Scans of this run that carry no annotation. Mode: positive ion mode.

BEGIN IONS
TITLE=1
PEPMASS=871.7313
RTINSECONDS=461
184.0729 14
811.6541 5
813.6813 100
871.7336 21
END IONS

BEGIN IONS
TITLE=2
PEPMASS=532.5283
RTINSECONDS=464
89.0613 4
115.0224 4
143.0152 27
151.0961 26
329.2141 37
515.3538 6
515.4120 100
532.5283 72
END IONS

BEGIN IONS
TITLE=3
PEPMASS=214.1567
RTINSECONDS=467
85.0408 17
88.1140 4
101.1095 7
113.0349 44
127.0383 5
127.0883 40
131.0831 3
154.9755 3
155.0812 41
172.1026 5
172.9846 8
197.0906 3
197.1277 80
214.1553 100
END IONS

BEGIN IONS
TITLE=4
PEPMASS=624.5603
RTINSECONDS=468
325.2722 35
327.2895 12
337.2737 8
339.2894 44
589.5164 100
607.5258 9
624.5538 64
END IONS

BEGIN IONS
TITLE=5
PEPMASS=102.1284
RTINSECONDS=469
57.0728 1
58.0678 4
60.0476 33
60.0843 42
74.0981 2
102.1290 100
END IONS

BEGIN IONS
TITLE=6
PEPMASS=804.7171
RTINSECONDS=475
184.0726 100
185.0751 44
186.0777 24
187.0797 4
413.2639 55
414.2672 54
621.4778 4
761.5303 4
786.6811 7
801.6913 7
END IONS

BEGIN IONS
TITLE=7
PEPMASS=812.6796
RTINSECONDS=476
184.0734 46
264.2660 9
265.2716 9
613.6150 6
614.6101 7
627.5325 18
631.6146 8
632.6240 32
640.6024 4
650.6487 4
753.5972 6
764.5810 10
794.6745 100
801.6793 58
END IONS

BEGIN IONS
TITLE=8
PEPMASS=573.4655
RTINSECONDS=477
59.0637 21
182.1656 1
182.1908 1
183.0850 1
183.1556 1
384.3194 1
520.3342 1
522.2967 1
538.4811 2
555.5178 1
556.3881 1
573.4640 100
END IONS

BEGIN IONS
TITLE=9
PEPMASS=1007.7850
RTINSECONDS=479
413.2643 63
616.5592 7
617.5077 100
1007.7828 72
END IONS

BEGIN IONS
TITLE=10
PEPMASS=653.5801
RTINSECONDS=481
59.0627 18
88.1132 2
236.2340 2
355.2900 4
356.2858 5
379.2765 3
408.3195 1
576.4887 2
594.5616 3
618.5328 2
618.5592 4
636.5911 1
653.5750 100
END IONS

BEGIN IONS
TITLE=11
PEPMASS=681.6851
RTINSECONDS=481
59.0638 14
88.1132 27
236.2414 4
440.2023 4
495.2622 6
496.2539 4
496.2718 11
551.3118 4
552.3318 25
576.5754 14
594.5677 7
608.3896 31
664.4533 88
681.6796 100
END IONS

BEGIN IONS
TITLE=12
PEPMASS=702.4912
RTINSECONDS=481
107.9683 1
184.0805 2
221.1272 2
303.2328 2
364.2303 2
617.4732 12
617.5143 44
617.5546 2
640.4661 3
643.5229 10
644.5331 42
684.5775 6
702.4888 100
END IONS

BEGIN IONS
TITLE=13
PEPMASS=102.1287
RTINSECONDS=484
58.0683 4
60.0476 46
60.0840 41
74.0991 3
102.1287 100
END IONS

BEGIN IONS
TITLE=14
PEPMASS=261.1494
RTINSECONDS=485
88.1142 8
98.9782 100
99.9799 41
139.9965 35
141.0097 32
158.9939 18
159.0339 25
159.9965 7
160.0311 14
160.0415 16
200.0267 36
200.0606 28
201.0220 20
201.1160 8
END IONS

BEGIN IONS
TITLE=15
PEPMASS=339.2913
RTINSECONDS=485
83.0879 4
84.0826 4
88.1142 9
102.1286 23
135.1181 3
158.9943 3
159.0286 5
210.1309 6
218.9318 3
219.0884 3
238.1543 3
255.1475 5
256.1982 3
339.2903 100
END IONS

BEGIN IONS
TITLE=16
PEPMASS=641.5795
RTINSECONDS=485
337.2804 3
338.2781 5
339.2769 9
340.2914 18
341.2982 21
342.3030 11
343.3130 10
604.5324 4
605.5220 6
606.5416 100
624.5507 10
641.5773 74
END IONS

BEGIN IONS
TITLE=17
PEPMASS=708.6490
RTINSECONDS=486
59.0725 4
88.1131 100
102.1288 4
263.2573 6
593.5011 12
593.5355 6
602.6133 29
603.5900 47
607.3658 6
621.5964 40
673.5829 3
691.4966 9
END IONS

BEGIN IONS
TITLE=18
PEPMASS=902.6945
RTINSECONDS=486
184.0729 12
815.6964 42
843.6093 2
844.6699 2
902.6937 100
END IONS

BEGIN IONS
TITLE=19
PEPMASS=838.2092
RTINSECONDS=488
654.6129 34
655.6152 47
778.6044 54
779.6078 100
END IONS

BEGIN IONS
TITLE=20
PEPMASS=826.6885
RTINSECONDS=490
184.0725 17
654.6143 8
778.6066 19
815.6960 100
816.6997 10
END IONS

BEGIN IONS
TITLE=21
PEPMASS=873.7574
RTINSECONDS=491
184.0725 15
786.5921 4
815.6962 100
END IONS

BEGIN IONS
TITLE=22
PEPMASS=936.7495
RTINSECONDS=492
184.0732 6
838.6879 6
851.6747 39
878.6936 100
936.7407 46
END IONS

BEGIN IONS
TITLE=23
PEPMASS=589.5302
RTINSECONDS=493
59.0633 19
135.1117 1
199.1427 1
369.3514 5
370.3538 15
413.2670 1
571.5509 1
572.4785 1
589.5272 100
END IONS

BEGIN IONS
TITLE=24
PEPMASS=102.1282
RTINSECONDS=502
58.0684 6
60.0480 47
60.0846 39
74.0984 3
102.1293 100
END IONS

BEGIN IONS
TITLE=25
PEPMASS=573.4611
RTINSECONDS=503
59.0634 19
102.1308 2
133.1145 1
182.1678 2
383.3128 2
430.3757 1
486.2687 5
513.2881 2
556.4230 1
556.5242 9
573.4666 100
END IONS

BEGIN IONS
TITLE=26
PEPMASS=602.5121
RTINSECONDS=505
88.1137 65
525.2250 4
585.4134 4
602.5203 100
END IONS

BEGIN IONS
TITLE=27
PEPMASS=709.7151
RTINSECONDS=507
88.1135 34
264.2692 3
586.5876 1
604.6007 19
622.6096 8
709.7139 100
END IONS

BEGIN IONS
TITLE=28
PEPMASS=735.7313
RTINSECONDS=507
88.1136 34
264.2679 3
612.6025 2
630.6160 22
648.6273 9
735.7307 100
END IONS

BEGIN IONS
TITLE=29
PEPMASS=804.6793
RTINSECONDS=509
184.0727 9
369.3514 26
401.2891 2
413.2650 36
414.2695 33
621.4818 2
745.4753 1
769.6359 2
787.6390 1
802.1035 1
804.6740 100
END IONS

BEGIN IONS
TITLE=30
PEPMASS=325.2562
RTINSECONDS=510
88.1137 100
127.0893 4
180.1731 8
181.0611 4
196.1335 7
196.1470 4
208.1701 34
223.1098 15
224.1719 3
226.1775 3
238.1564 22
241.1042 5
242.1870 13
266.1776 5
END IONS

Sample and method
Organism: Homo sapiens
Sample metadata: treatment: rest; material: plasma; method: reversed-phase LC-MS, positive mode, QTOF; clinical group: scleroderma, high risk, borderline pulmonary pressures
Dataset: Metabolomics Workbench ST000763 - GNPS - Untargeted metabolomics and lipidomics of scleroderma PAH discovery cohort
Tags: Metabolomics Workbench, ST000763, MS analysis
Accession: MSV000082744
